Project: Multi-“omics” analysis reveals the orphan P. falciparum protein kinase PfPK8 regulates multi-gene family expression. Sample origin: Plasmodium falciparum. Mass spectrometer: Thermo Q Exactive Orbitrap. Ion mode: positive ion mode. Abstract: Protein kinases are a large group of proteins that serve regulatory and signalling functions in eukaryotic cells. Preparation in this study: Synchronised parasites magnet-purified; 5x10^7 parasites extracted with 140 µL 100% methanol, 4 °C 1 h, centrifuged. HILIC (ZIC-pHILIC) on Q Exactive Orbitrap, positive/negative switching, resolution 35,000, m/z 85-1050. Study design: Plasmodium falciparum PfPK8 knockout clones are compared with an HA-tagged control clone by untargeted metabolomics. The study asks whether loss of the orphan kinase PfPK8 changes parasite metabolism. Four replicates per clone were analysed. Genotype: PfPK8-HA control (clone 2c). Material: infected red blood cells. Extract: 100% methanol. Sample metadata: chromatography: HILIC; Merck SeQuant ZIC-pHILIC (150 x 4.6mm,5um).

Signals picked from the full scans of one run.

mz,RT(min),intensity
636.403,4.34,3.1e6
645.207,4.34,2.9e6
671.725,4.34,2.9e6
760.440,4.34,2.8e6
671.824,4.34,2.6e6
675.980,4.34,2.0e6
651.189,4.34,1.8e6
649.508,4.34,1.6e6
656.526,4.34,1.6e6
731.601,4.34,1.5e6
640.906,4.35,2.3e6
623.194,4.35,1.6e6
626.842,4.35,1.6e6
676.325,4.35,1.6e6
670.757,4.35,1.5e6
704.578,4.37,3.4e6
645.408,4.37,2.2e6
675.871,4.37,2.2e6
641.104,4.37,2.0e6
685.654,4.37,2.0e6
631.955,4.37,1.8e6
676.220,4.37,1.8e6
680.985,4.37,1.6e6
627.798,4.37,1.6e6
671.202,4.37,1.5e6
700.104,4.37,1.3e6
651.411,4.38,3.7e6
680.875,4.38,2.5e6
651.522,4.38,2.5e6
627.698,4.38,2.3e6
636.605,4.38,2.1e6
646.407,4.38,2.0e6
656.303,4.38,1.9e6
675.758,4.38,1.8e6
680.930,4.38,1.7e6
645.108,4.38,1.6e6
690.770,4.38,1.5e6
614.594,4.38,1.4e6
672.423,4.38,1.4e6
632.200,4.40,3.0e6
658.616,4.40,2.3e6
645.508,4.40,2.1e6
654.012,4.40,2.0e6
705.222,4.40,1.4e6
703.574,4.41,6.2e6
666.087,4.41,2.9e6
636.306,4.41,2.6e6
649.611,4.41,2.3e6
667.520,4.41,2.3e6
658.514,4.41,2.1e6
627.898,4.41,2.1e6
618.892,4.41,2.1e6
665.976,4.41,2.1e6
656.081,4.41,2.0e6
685.766,4.41,1.9e6
670.867,4.41,1.9e6
671.623,4.41,1.8e6
666.421,4.41,1.6e6
641.405,4.41,1.6e6
695.438,4.41,1.6e6
658.717,4.41,1.5e6
700.663,4.41,1.5e6
684.930,4.41,1.4e6
623.596,4.41,1.4e6
667.220,4.43,4.0e6
632.401,4.43,3.1e6
645.308,4.43,2.8e6
680.430,4.43,2.4e6
641.005,4.43,2.4e6
656.192,4.43,2.1e6
654.113,4.43,2.1e6
667.422,4.43,2.1e6
651.300,4.43,2.0e6
636.701,4.43,1.9e6
632.308,4.43,1.8e6
675.542,4.43,1.6e6
689.434,4.43,1.5e6
632.103,4.43,1.5e6
710.226,4.43,1.4e6
719.897,4.43,1.3e6
627.998,4.43,1.3e6
649.810,4.44,2.6e6
690.552,4.44,2.1e6
646.632,4.44,1.9e6
695.327,4.44,1.9e6
618.992,4.44,1.9e6
667.321,4.44,1.8e6
618.792,4.44,1.8e6
626.951,4.44,1.3e6
663.019,4.46,3.1e6
649.910,4.46,2.1e6
661.307,4.46,2.1e6
713.947,4.46,1.4e6
636.849,4.46,1.3e6
649.712,4.47,3.2e6
654.214,4.47,2.9e6
661.083,4.47,1.8e6
700.442,4.47,1.8e6
658.315,4.47,1.6e6
628.306,4.47,1.5e6
